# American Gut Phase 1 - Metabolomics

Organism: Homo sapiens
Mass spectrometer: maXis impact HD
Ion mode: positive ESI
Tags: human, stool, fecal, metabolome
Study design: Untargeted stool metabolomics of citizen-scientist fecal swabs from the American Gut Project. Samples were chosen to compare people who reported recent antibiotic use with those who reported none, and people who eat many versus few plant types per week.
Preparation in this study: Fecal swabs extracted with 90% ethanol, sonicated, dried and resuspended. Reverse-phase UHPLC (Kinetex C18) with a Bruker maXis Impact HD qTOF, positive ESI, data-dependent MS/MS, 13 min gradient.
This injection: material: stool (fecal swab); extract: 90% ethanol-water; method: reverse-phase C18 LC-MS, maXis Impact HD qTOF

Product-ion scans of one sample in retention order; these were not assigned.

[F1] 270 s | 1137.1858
{"peakList": [
  {"Mz": 133.0849, "height": 100},
  {"Mz": 89.0587, "height": 63},
  {"Mz": 177.1125, "height": 60},
  {"Mz": 87.0428, "height": 43},
  {"Mz": 1137.1847, "height": 26},
  {"Mz": 144.0783, "height": 20},
  {"Mz": 221.1369, "height": 16},
  {"Mz": 265.1680, "height": 11},
  {"Mz": 210.1159, "height": 11},
  {"Mz": 113.0579, "height": 11},
  {"Mz": 397.2438, "height": 10},
  {"Mz": 188.1040, "height": 10},
  {"Mz": 117.0901, "height": 10},
  {"Mz": 201.1116, "height": 9}
]}

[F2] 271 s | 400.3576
{"peakList": [
  {"Mz": 400.3582, "height": 100},
  {"Mz": 398.3419, "height": 16}
]}

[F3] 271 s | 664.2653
{"peakList": [
  {"Mz": 133.0856, "height": 100},
  {"Mz": 89.0585, "height": 89},
  {"Mz": 177.1122, "height": 67},
  {"Mz": 124.0803, "height": 44},
  {"Mz": 102.0668, "height": 33},
  {"Mz": 146.0940, "height": 32},
  {"Mz": 221.1387, "height": 30},
  {"Mz": 168.1069, "height": 22},
  {"Mz": 87.0425, "height": 21},
  {"Mz": 155.0988, "height": 20},
  {"Mz": 80.0532, "height": 19},
  {"Mz": 199.1257, "height": 19},
  {"Mz": 265.1661, "height": 15},
  {"Mz": 243.1516, "height": 14}
]}

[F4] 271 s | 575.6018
{"peakList": [
  {"Mz": 133.0853, "height": 100},
  {"Mz": 89.0582, "height": 97},
  {"Mz": 177.1122, "height": 57},
  {"Mz": 124.0804, "height": 53},
  {"Mz": 102.0666, "height": 44},
  {"Mz": 146.0934, "height": 39},
  {"Mz": 80.0534, "height": 30},
  {"Mz": 87.0427, "height": 24},
  {"Mz": 155.0988, "height": 24},
  {"Mz": 168.1078, "height": 24},
  {"Mz": 221.1394, "height": 23},
  {"Mz": 199.1269, "height": 14},
  {"Mz": 265.1648, "height": 8},
  {"Mz": 243.1519, "height": 8}
]}

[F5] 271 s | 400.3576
{"peakList": [
  {"Mz": 400.3580, "height": 100},
  {"Mz": 398.3430, "height": 18}
]}

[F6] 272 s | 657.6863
{"peakList": [
  {"Mz": 133.0853, "height": 100},
  {"Mz": 89.0584, "height": 92},
  {"Mz": 177.1122, "height": 71},
  {"Mz": 124.0799, "height": 45},
  {"Mz": 102.0667, "height": 37},
  {"Mz": 146.0936, "height": 35},
  {"Mz": 221.1384, "height": 35},
  {"Mz": 155.0995, "height": 24},
  {"Mz": 87.0425, "height": 22},
  {"Mz": 199.1257, "height": 21},
  {"Mz": 168.1069, "height": 20},
  {"Mz": 80.0533, "height": 20},
  {"Mz": 265.1646, "height": 15},
  {"Mz": 243.1530, "height": 12}
]}

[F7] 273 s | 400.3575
{"peakList": [
  {"Mz": 400.3578, "height": 100},
  {"Mz": 398.3425, "height": 38}
]}

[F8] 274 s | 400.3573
{"peakList": [
  {"Mz": 400.3579, "height": 100},
  {"Mz": 398.3426, "height": 49}
]}

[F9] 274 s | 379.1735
{"peakList": [
  {"Mz": 121.0995, "height": 100},
  {"Mz": 379.1753, "height": 91},
  {"Mz": 319.1544, "height": 53},
  {"Mz": 301.1669, "height": 51},
  {"Mz": 79.0524, "height": 38},
  {"Mz": 237.1487, "height": 38},
  {"Mz": 177.1266, "height": 19},
  {"Mz": 241.1456, "height": 17},
  {"Mz": 135.1148, "height": 15},
  {"Mz": 93.0672, "height": 12},
  {"Mz": 122.1055, "height": 12},
  {"Mz": 119.0866, "height": 11},
  {"Mz": 159.1186, "height": 11},
  {"Mz": 302.1616, "height": 10}
]}

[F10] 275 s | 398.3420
{"peakList": [
  {"Mz": 398.3422, "height": 100},
  {"Mz": 396.3247, "height": 1}
]}

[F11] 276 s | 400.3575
{"peakList": [
  {"Mz": 400.3577, "height": 100},
  {"Mz": 398.3418, "height": 39}
]}

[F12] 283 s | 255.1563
{"peakList": [
  {"Mz": 255.1577, "height": 100},
  {"Mz": 239.1473, "height": 11},
  {"Mz": 111.0814, "height": 11},
  {"Mz": 123.1196, "height": 11},
  {"Mz": 107.0868, "height": 10},
  {"Mz": 249.1646, "height": 9},
  {"Mz": 234.1189, "height": 9},
  {"Mz": 204.1488, "height": 9},
  {"Mz": 213.1034, "height": 9},
  {"Mz": 230.9572, "height": 9},
  {"Mz": 135.1135, "height": 8},
  {"Mz": 109.0992, "height": 8},
  {"Mz": 122.0300, "height": 7},
  {"Mz": 79.0539, "height": 7}
]}

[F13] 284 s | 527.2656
{"peakList": [
  {"Mz": 255.2105, "height": 100},
  {"Mz": 527.2685, "height": 83},
  {"Mz": 89.0583, "height": 61},
  {"Mz": 177.1119, "height": 60},
  {"Mz": 133.0865, "height": 56},
  {"Mz": 429.2967, "height": 40},
  {"Mz": 525.2508, "height": 32},
  {"Mz": 256.2137, "height": 32},
  {"Mz": 115.0743, "height": 26},
  {"Mz": 351.1627, "height": 24},
  {"Mz": 146.0934, "height": 23},
  {"Mz": 253.1964, "height": 20},
  {"Mz": 80.0534, "height": 19},
  {"Mz": 411.2919, "height": 19}
]}

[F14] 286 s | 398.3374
{"peakList": [
  {"Mz": 398.3417, "height": 100},
  {"Mz": 396.3100, "height": 1},
  {"Mz": 135.1116, "height": 1},
  {"Mz": 161.1310, "height": 1},
  {"Mz": 124.1460, "height": 1},
  {"Mz": 131.9647, "height": 1},
  {"Mz": 255.0610, "height": 1},
  {"Mz": 280.3207, "height": 1},
  {"Mz": 337.2081, "height": 1},
  {"Mz": 171.1300, "height": 1},
  {"Mz": 91.9033, "height": 1},
  {"Mz": 175.2148, "height": 1},
  {"Mz": 255.2105, "height": 1},
  {"Mz": 315.2364, "height": 1}
]}

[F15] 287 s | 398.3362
{"peakList": [
  {"Mz": 396.3197, "height": 100},
  {"Mz": 159.1137, "height": 57},
  {"Mz": 126.1309, "height": 55},
  {"Mz": 383.2221, "height": 48},
  {"Mz": 299.1886, "height": 43},
  {"Mz": 337.2028, "height": 43},
  {"Mz": 175.1483, "height": 41},
  {"Mz": 255.2186, "height": 40},
  {"Mz": 370.1001, "height": 37},
  {"Mz": 395.8751, "height": 37},
  {"Mz": 367.0053, "height": 36},
  {"Mz": 227.1298, "height": 32}
]}

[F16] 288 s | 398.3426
{"peakList": [
  {"Mz": 398.3418, "height": 100},
  {"Mz": 396.3074, "height": 1},
  {"Mz": 343.1442, "height": 1}
]}

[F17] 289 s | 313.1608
{"peakList": [
  {"Mz": 313.1609, "height": 100},
  {"Mz": 119.0888, "height": 12},
  {"Mz": 266.0910, "height": 10},
  {"Mz": 163.1146, "height": 10},
  {"Mz": 213.1400, "height": 10},
  {"Mz": 149.1033, "height": 9},
  {"Mz": 277.1942, "height": 8},
  {"Mz": 143.0312, "height": 8},
  {"Mz": 275.1922, "height": 8},
  {"Mz": 296.2578, "height": 8},
  {"Mz": 131.0866, "height": 8},
  {"Mz": 179.1423, "height": 8},
  {"Mz": 311.1989, "height": 8},
  {"Mz": 109.0603, "height": 7}
]}

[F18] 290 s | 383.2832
{"peakList": [
  {"Mz": 171.1380, "height": 100},
  {"Mz": 172.1410, "height": 11},
  {"Mz": 365.2528, "height": 10},
  {"Mz": 366.2548, "height": 2}
]}

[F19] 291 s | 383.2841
{"peakList": [
  {"Mz": 171.1379, "height": 100},
  {"Mz": 172.1413, "height": 14},
  {"Mz": 365.2531, "height": 12},
  {"Mz": 366.2584, "height": 4}
]}

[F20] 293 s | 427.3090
{"peakList": [
  {"Mz": 171.1375, "height": 100},
  {"Mz": 409.2783, "height": 15},
  {"Mz": 172.1411, "height": 11},
  {"Mz": 410.2848, "height": 3},
  {"Mz": 133.0847, "height": 2}
]}

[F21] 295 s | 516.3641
{"peakList": [
  {"Mz": 171.1378, "height": 100},
  {"Mz": 514.3585, "height": 21},
  {"Mz": 497.3320, "height": 18},
  {"Mz": 172.1417, "height": 10},
  {"Mz": 89.0583, "height": 5},
  {"Mz": 133.0850, "height": 4},
  {"Mz": 498.3339, "height": 4}
]}

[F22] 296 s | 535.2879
{"peakList": [
  {"Mz": 535.2900, "height": 100},
  {"Mz": 533.2926, "height": 89},
  {"Mz": 177.1122, "height": 8},
  {"Mz": 89.0597, "height": 6},
  {"Mz": 439.2721, "height": 6},
  {"Mz": 166.0894, "height": 4},
  {"Mz": 217.1566, "height": 4},
  {"Mz": 445.2924, "height": 4},
  {"Mz": 133.0865, "height": 4},
  {"Mz": 355.2443, "height": 4},
  {"Mz": 230.9295, "height": 3},
  {"Mz": 146.0983, "height": 3},
  {"Mz": 289.1695, "height": 3},
  {"Mz": 241.1174, "height": 3}
]}

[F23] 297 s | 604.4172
{"peakList": [
  {"Mz": 171.1378, "height": 100},
  {"Mz": 602.4105, "height": 49},
  {"Mz": 585.3849, "height": 15},
  {"Mz": 172.1411, "height": 12},
  {"Mz": 89.0586, "height": 6},
  {"Mz": 133.0847, "height": 6},
  {"Mz": 586.3879, "height": 4},
  {"Mz": 604.4175, "height": 3},
  {"Mz": 177.1108, "height": 3},
  {"Mz": 463.2523, "height": 2}
]}

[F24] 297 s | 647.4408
{"peakList": [
  {"Mz": 171.1378, "height": 100},
  {"Mz": 647.4415, "height": 18},
  {"Mz": 172.1413, "height": 12},
  {"Mz": 629.4124, "height": 10},
  {"Mz": 89.0587, "height": 8},
  {"Mz": 133.0850, "height": 8},
  {"Mz": 630.4133, "height": 4},
  {"Mz": 177.1122, "height": 2}
]}

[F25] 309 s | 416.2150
{"peakList": [
  {"Mz": 119.0846, "height": 100},
  {"Mz": 135.0796, "height": 18},
  {"Mz": 120.0879, "height": 11},
  {"Mz": 129.0539, "height": 4},
  {"Mz": 281.1395, "height": 2},
  {"Mz": 373.2708, "height": 2},
  {"Mz": 133.0668, "height": 2}
]}

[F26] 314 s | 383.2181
{"peakList": [
  {"Mz": 383.2194, "height": 100},
  {"Mz": 365.2076, "height": 9},
  {"Mz": 381.2639, "height": 9},
  {"Mz": 366.2115, "height": 7},
  {"Mz": 187.1472, "height": 6},
  {"Mz": 156.0841, "height": 6},
  {"Mz": 205.1638, "height": 5},
  {"Mz": 381.2166, "height": 5},
  {"Mz": 262.8378, "height": 5},
  {"Mz": 316.2007, "height": 4},
  {"Mz": 145.1015, "height": 4},
  {"Mz": 260.9160, "height": 4},
  {"Mz": 365.2906, "height": 4},
  {"Mz": 95.0747, "height": 4}
]}

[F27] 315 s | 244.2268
{"peakList": [
  {"Mz": 244.2307, "height": 100},
  {"Mz": 202.2169, "height": 94},
  {"Mz": 203.2228, "height": 22},
  {"Mz": 184.2027, "height": 21},
  {"Mz": 123.1181, "height": 17},
  {"Mz": 185.2053, "height": 15},
  {"Mz": 189.1606, "height": 10},
  {"Mz": 242.2915, "height": 10},
  {"Mz": 81.0653, "height": 10},
  {"Mz": 235.0641, "height": 8},
  {"Mz": 79.0503, "height": 8},
  {"Mz": 226.2224, "height": 7},
  {"Mz": 225.1854, "height": 7},
  {"Mz": 227.2116, "height": 6}
]}

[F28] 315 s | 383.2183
{"peakList": [
  {"Mz": 383.2192, "height": 100},
  {"Mz": 105.0731, "height": 10},
  {"Mz": 365.2141, "height": 10},
  {"Mz": 265.1823, "height": 9},
  {"Mz": 381.2098, "height": 8},
  {"Mz": 274.2375, "height": 7},
  {"Mz": 381.2746, "height": 7},
  {"Mz": 251.1810, "height": 7},
  {"Mz": 365.1266, "height": 7},
  {"Mz": 324.2416, "height": 6},
  {"Mz": 168.0953, "height": 6},
  {"Mz": 173.1533, "height": 6},
  {"Mz": 245.1576, "height": 6},
  {"Mz": 198.1366, "height": 6}
]}

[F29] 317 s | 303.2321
{"peakList": [
  {"Mz": 303.2346, "height": 100},
  {"Mz": 95.0831, "height": 22},
  {"Mz": 161.1328, "height": 19},
  {"Mz": 221.1533, "height": 18},
  {"Mz": 119.0870, "height": 16},
  {"Mz": 147.1141, "height": 15},
  {"Mz": 109.0987, "height": 14},
  {"Mz": 145.1011, "height": 13},
  {"Mz": 165.1642, "height": 11},
  {"Mz": 259.1455, "height": 11},
  {"Mz": 207.1402, "height": 11},
  {"Mz": 199.1488, "height": 10},
  {"Mz": 179.1162, "height": 9},
  {"Mz": 285.2238, "height": 9}
]}

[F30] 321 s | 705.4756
{"peakList": [
  {"Mz": 357.2791, "height": 100},
  {"Mz": 358.2819, "height": 29},
  {"Mz": 355.2615, "height": 12},
  {"Mz": 373.2726, "height": 12},
  {"Mz": 339.2674, "height": 7},
  {"Mz": 375.2882, "height": 6},
  {"Mz": 356.2653, "height": 5},
  {"Mz": 337.2518, "height": 5},
  {"Mz": 374.2816, "height": 4},
  {"Mz": 247.1694, "height": 4},
  {"Mz": 359.2796, "height": 3},
  {"Mz": 215.1765, "height": 3},
  {"Mz": 89.0577, "height": 3},
  {"Mz": 175.1496, "height": 3}
]}

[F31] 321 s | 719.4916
{"peakList": [
  {"Mz": 357.2795, "height": 100},
  {"Mz": 358.2838, "height": 27},
  {"Mz": 355.2629, "height": 27},
  {"Mz": 373.2744, "height": 17},
  {"Mz": 337.2526, "height": 10},
  {"Mz": 375.2882, "height": 10},
  {"Mz": 374.2775, "height": 7},
  {"Mz": 339.2665, "height": 7},
  {"Mz": 171.1371, "height": 6},
  {"Mz": 247.1681, "height": 6},
  {"Mz": 147.1159, "height": 4},
  {"Mz": 356.2708, "height": 4},
  {"Mz": 163.1483, "height": 4},
  {"Mz": 135.1152, "height": 4}
]}

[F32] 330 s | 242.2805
{"peakList": [
  {"Mz": 123.1169, "height": 100},
  {"Mz": 181.1208, "height": 69},
  {"Mz": 181.1463, "height": 57},
  {"Mz": 163.1453, "height": 56},
  {"Mz": 95.0800, "height": 44},
  {"Mz": 137.1276, "height": 44},
  {"Mz": 207.2102, "height": 35},
  {"Mz": 149.1306, "height": 31}
]}

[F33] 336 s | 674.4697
{"peakList": [
  {"Mz": 199.1696, "height": 100},
  {"Mz": 674.4690, "height": 47},
  {"Mz": 200.1725, "height": 13},
  {"Mz": 657.4441, "height": 10},
  {"Mz": 133.0851, "height": 9},
  {"Mz": 89.0581, "height": 6},
  {"Mz": 658.4424, "height": 3},
  {"Mz": 177.1107, "height": 2}
]}

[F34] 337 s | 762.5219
{"peakList": [
  {"Mz": 199.1687, "height": 100},
  {"Mz": 762.5237, "height": 52},
  {"Mz": 200.1725, "height": 13},
  {"Mz": 745.5012, "height": 7},
  {"Mz": 133.0843, "height": 7},
  {"Mz": 89.0576, "height": 4},
  {"Mz": 87.0434, "height": 4},
  {"Mz": 746.5026, "height": 3},
  {"Mz": 221.1391, "height": 2},
  {"Mz": 759.4854, "height": 2},
  {"Mz": 760.4752, "height": 2}
]}

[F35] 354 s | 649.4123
{"peakList": [
  {"Mz": 649.4162, "height": 100},
  {"Mz": 227.1999, "height": 22},
  {"Mz": 89.0590, "height": 19},
  {"Mz": 177.1119, "height": 11},
  {"Mz": 646.4228, "height": 11},
  {"Mz": 229.1934, "height": 9},
  {"Mz": 124.0824, "height": 8},
  {"Mz": 133.0888, "height": 8},
  {"Mz": 647.4372, "height": 8},
  {"Mz": 645.4108, "height": 7},
  {"Mz": 529.2976, "height": 6},
  {"Mz": 221.1353, "height": 6},
  {"Mz": 131.0710, "height": 5},
  {"Mz": 155.0976, "height": 4}
]}

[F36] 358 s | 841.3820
{"peakList": [
  {"Mz": 841.3877, "height": 100},
  {"Mz": 781.3585, "height": 24},
  {"Mz": 279.2115, "height": 10},
  {"Mz": 839.4147, "height": 10},
  {"Mz": 721.3447, "height": 9},
  {"Mz": 661.3214, "height": 6},
  {"Mz": 280.2163, "height": 5},
  {"Mz": 481.2593, "height": 5},
  {"Mz": 782.3605, "height": 5},
  {"Mz": 541.2814, "height": 4},
  {"Mz": 722.3416, "height": 4},
  {"Mz": 601.3043, "height": 4},
  {"Mz": 195.1201, "height": 3},
  {"Mz": 421.2392, "height": 3}
]}

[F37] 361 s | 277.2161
{"peakList": [
  {"Mz": 277.2185, "height": 100},
  {"Mz": 235.1692, "height": 39},
  {"Mz": 105.0670, "height": 24},
  {"Mz": 179.1425, "height": 23},
  {"Mz": 93.0686, "height": 18},
  {"Mz": 191.1062, "height": 14},
  {"Mz": 149.1264, "height": 13},
  {"Mz": 80.0544, "height": 12},
  {"Mz": 180.1484, "height": 11},
  {"Mz": 131.0836, "height": 11},
  {"Mz": 99.0788, "height": 11},
  {"Mz": 259.1844, "height": 9},
  {"Mz": 95.0656, "height": 9},
  {"Mz": 199.9310, "height": 9}
]}

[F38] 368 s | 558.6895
{"peakList": [
  {"Mz": 133.0851, "height": 100},
  {"Mz": 89.0584, "height": 80},
  {"Mz": 177.1128, "height": 50},
  {"Mz": 121.0638, "height": 28},
  {"Mz": 85.0993, "height": 27},
  {"Mz": 221.1377, "height": 25},
  {"Mz": 227.2011, "height": 21},
  {"Mz": 124.0797, "height": 20},
  {"Mz": 102.0662, "height": 19},
  {"Mz": 199.1247, "height": 18},
  {"Mz": 291.2327, "height": 18},
  {"Mz": 155.0988, "height": 16},
  {"Mz": 87.0415, "height": 14},
  {"Mz": 165.0917, "height": 14}
]}

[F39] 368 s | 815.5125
{"peakList": [
  {"Mz": 813.0125, "height": 100},
  {"Mz": 813.5130, "height": 93},
  {"Mz": 133.0857, "height": 60},
  {"Mz": 89.0587, "height": 59},
  {"Mz": 227.2002, "height": 39},
  {"Mz": 177.1125, "height": 26},
  {"Mz": 291.2313, "height": 20},
  {"Mz": 247.2071, "height": 20},
  {"Mz": 87.0422, "height": 15},
  {"Mz": 131.0690, "height": 13},
  {"Mz": 811.5388, "height": 12},
  {"Mz": 265.1649, "height": 12},
  {"Mz": 117.0891, "height": 11},
  {"Mz": 221.1375, "height": 11}
]}

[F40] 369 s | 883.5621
{"peakList": [
  {"Mz": 883.5627, "height": 100},
  {"Mz": 227.2012, "height": 7},
  {"Mz": 879.6116, "height": 6},
  {"Mz": 228.2048, "height": 4},
  {"Mz": 880.6122, "height": 3},
  {"Mz": 882.0325, "height": 2},
  {"Mz": 881.5317, "height": 2},
  {"Mz": 89.0582, "height": 1},
  {"Mz": 133.0858, "height": 1},
  {"Mz": 683.3842, "height": 1},
  {"Mz": 881.6167, "height": 1},
  {"Mz": 177.1108, "height": 1},
  {"Mz": 229.2076, "height": 1}
]}

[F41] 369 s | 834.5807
{"peakList": [
  {"Mz": 227.2011, "height": 100},
  {"Mz": 834.5811, "height": 43},
  {"Mz": 228.2045, "height": 13},
  {"Mz": 89.0585, "height": 10},
  {"Mz": 133.0851, "height": 9},
  {"Mz": 177.1121, "height": 4},
  {"Mz": 817.5509, "height": 3}
]}

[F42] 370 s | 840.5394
{"peakList": [
  {"Mz": 840.5399, "height": 100},
  {"Mz": 837.5049, "height": 5},
  {"Mz": 838.0070, "height": 4},
  {"Mz": 227.2008, "height": 4},
  {"Mz": 228.2046, "height": 2},
  {"Mz": 639.3581, "height": 2},
  {"Mz": 838.5089, "height": 2},
  {"Mz": 836.5880, "height": 2},
  {"Mz": 133.0853, "height": 2},
  {"Mz": 89.0580, "height": 1}
]}

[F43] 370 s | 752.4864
{"peakList": [
  {"Mz": 752.4866, "height": 100},
  {"Mz": 133.0853, "height": 3},
  {"Mz": 551.3047, "height": 3},
  {"Mz": 749.9550, "height": 3},
  {"Mz": 749.4532, "height": 3},
  {"Mz": 89.0582, "height": 3},
  {"Mz": 177.1114, "height": 2},
  {"Mz": 227.2009, "height": 2},
  {"Mz": 228.2036, "height": 2},
  {"Mz": 750.4561, "height": 1},
  {"Mz": 221.1395, "height": 1}
]}

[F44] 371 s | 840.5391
{"peakList": [
  {"Mz": 840.5385, "height": 100},
  {"Mz": 227.2005, "height": 3},
  {"Mz": 639.3555, "height": 2},
  {"Mz": 836.5814, "height": 2},
  {"Mz": 228.2041, "height": 2},
  {"Mz": 837.5097, "height": 2},
  {"Mz": 838.0095, "height": 2},
  {"Mz": 89.0584, "height": 1}
]}

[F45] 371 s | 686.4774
{"peakList": [
  {"Mz": 227.2007, "height": 100},
  {"Mz": 228.2041, "height": 15},
  {"Mz": 133.0853, "height": 7},
  {"Mz": 89.0583, "height": 6},
  {"Mz": 686.4771, "height": 5},
  {"Mz": 177.1122, "height": 4},
  {"Mz": 359.2785, "height": 2}
]}

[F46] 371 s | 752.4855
{"peakList": [
  {"Mz": 752.4854, "height": 100},
  {"Mz": 551.3036, "height": 3},
  {"Mz": 133.0848, "height": 2},
  {"Mz": 227.2005, "height": 2},
  {"Mz": 228.2038, "height": 1}
]}

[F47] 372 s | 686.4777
{"peakList": [
  {"Mz": 227.2007, "height": 100},
  {"Mz": 228.2040, "height": 15},
  {"Mz": 133.0851, "height": 7},
  {"Mz": 89.0584, "height": 6},
  {"Mz": 686.4775, "height": 4},
  {"Mz": 177.1117, "height": 4},
  {"Mz": 359.2801, "height": 2}
]}

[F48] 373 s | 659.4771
{"peakList": [
  {"Mz": 227.2006, "height": 100},
  {"Mz": 228.2038, "height": 16},
  {"Mz": 659.4772, "height": 14},
  {"Mz": 641.4470, "height": 8},
  {"Mz": 89.0584, "height": 6},
  {"Mz": 133.0851, "height": 6},
  {"Mz": 642.4498, "height": 3},
  {"Mz": 597.4213, "height": 2},
  {"Mz": 177.1117, "height": 2},
  {"Mz": 463.2538, "height": 2}
]}

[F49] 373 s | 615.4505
{"peakList": [
  {"Mz": 227.2008, "height": 100},
  {"Mz": 228.2038, "height": 15},
  {"Mz": 615.4512, "height": 11},
  {"Mz": 597.4218, "height": 10},
  {"Mz": 133.0854, "height": 5},
  {"Mz": 89.0585, "height": 5},
  {"Mz": 598.4224, "height": 3},
  {"Mz": 177.1120, "height": 2}
]}

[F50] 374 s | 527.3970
{"peakList": [
  {"Mz": 227.2008, "height": 100},
  {"Mz": 228.2038, "height": 17},
  {"Mz": 509.3672, "height": 14},
  {"Mz": 527.3992, "height": 4},
  {"Mz": 510.3724, "height": 4},
  {"Mz": 133.0851, "height": 4},
  {"Mz": 89.0585, "height": 3},
  {"Mz": 177.1113, "height": 2},
  {"Mz": 229.2064, "height": 2}
]}

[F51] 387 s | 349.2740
{"peakList": [
  {"Mz": 349.2747, "height": 100},
  {"Mz": 179.1439, "height": 35},
  {"Mz": 123.0799, "height": 10},
  {"Mz": 293.2119, "height": 6},
  {"Mz": 180.1466, "height": 3},
  {"Mz": 151.1122, "height": 3},
  {"Mz": 331.2683, "height": 3},
  {"Mz": 123.1172, "height": 1},
  {"Mz": 124.0852, "height": 1},
  {"Mz": 137.0964, "height": 1},
  {"Mz": 193.1571, "height": 1},
  {"Mz": 347.2657, "height": 1},
  {"Mz": 227.2045, "height": 1},
  {"Mz": 248.2091, "height": 1}
]}

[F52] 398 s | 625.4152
{"peakList": [
  {"Mz": 622.0283, "height": 100},
  {"Mz": 227.2007, "height": 60},
  {"Mz": 623.0308, "height": 28},
  {"Mz": 228.2028, "height": 9},
  {"Mz": 540.0081, "height": 7},
  {"Mz": 89.0588, "height": 7},
  {"Mz": 331.9520, "height": 5},
  {"Mz": 475.9910, "height": 5},
  {"Mz": 623.3768, "height": 4},
  {"Mz": 393.9679, "height": 4},
  {"Mz": 477.9858, "height": 4},
  {"Mz": 133.0850, "height": 4},
  {"Mz": 311.9495, "height": 4},
  {"Mz": 325.2762, "height": 4}
]}

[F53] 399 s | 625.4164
{"peakList": [
  {"Mz": 622.0291, "height": 100},
  {"Mz": 227.2003, "height": 47},
  {"Mz": 623.0324, "height": 30},
  {"Mz": 228.2040, "height": 10},
  {"Mz": 540.0043, "height": 9},
  {"Mz": 477.9868, "height": 5},
  {"Mz": 89.0593, "height": 5},
  {"Mz": 133.0859, "height": 4},
  {"Mz": 393.9709, "height": 4},
  {"Mz": 289.9414, "height": 4},
  {"Mz": 269.9364, "height": 4},
  {"Mz": 475.9960, "height": 4},
  {"Mz": 331.9541, "height": 4},
  {"Mz": 247.9294, "height": 3}
]}

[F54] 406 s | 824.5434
{"peakList": [
  {"Mz": 824.5444, "height": 100},
  {"Mz": 255.2329, "height": 3},
  {"Mz": 595.3307, "height": 2},
  {"Mz": 820.5899, "height": 2},
  {"Mz": 256.2359, "height": 2}
]}

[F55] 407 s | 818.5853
{"peakList": [
  {"Mz": 255.2322, "height": 100},
  {"Mz": 818.5862, "height": 66},
  {"Mz": 256.2358, "height": 18},
  {"Mz": 133.0852, "height": 8},
  {"Mz": 89.0583, "height": 6},
  {"Mz": 801.5593, "height": 5},
  {"Mz": 177.1120, "height": 4},
  {"Mz": 802.5645, "height": 2}
]}

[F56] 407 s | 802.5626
{"peakList": [
  {"Mz": 255.2325, "height": 100},
  {"Mz": 256.2363, "height": 19},
  {"Mz": 133.0853, "height": 8},
  {"Mz": 802.5613, "height": 8},
  {"Mz": 89.0586, "height": 6},
  {"Mz": 177.1116, "height": 4},
  {"Mz": 387.3133, "height": 2}
]}

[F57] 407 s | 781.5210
{"peakList": [
  {"Mz": 779.5146, "height": 100},
  {"Mz": 781.5212, "height": 11}
]}

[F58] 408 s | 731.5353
{"peakList": [
  {"Mz": 255.2323, "height": 100},
  {"Mz": 256.2357, "height": 19},
  {"Mz": 731.5360, "height": 18},
  {"Mz": 133.0852, "height": 6},
  {"Mz": 713.5051, "height": 6},
  {"Mz": 89.0584, "height": 5},
  {"Mz": 507.2786, "height": 2},
  {"Mz": 177.1121, "height": 2}
]}

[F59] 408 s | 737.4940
{"peakList": [
  {"Mz": 735.4880, "height": 100},
  {"Mz": 737.4944, "height": 11}
]}

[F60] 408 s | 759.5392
{"peakList": [
  {"Mz": 255.2322, "height": 100},
  {"Mz": 256.2357, "height": 20},
  {"Mz": 757.5330, "height": 14},
  {"Mz": 133.0855, "height": 7},
  {"Mz": 89.0582, "height": 6},
  {"Mz": 177.1115, "height": 4},
  {"Mz": 387.3099, "height": 3}
]}
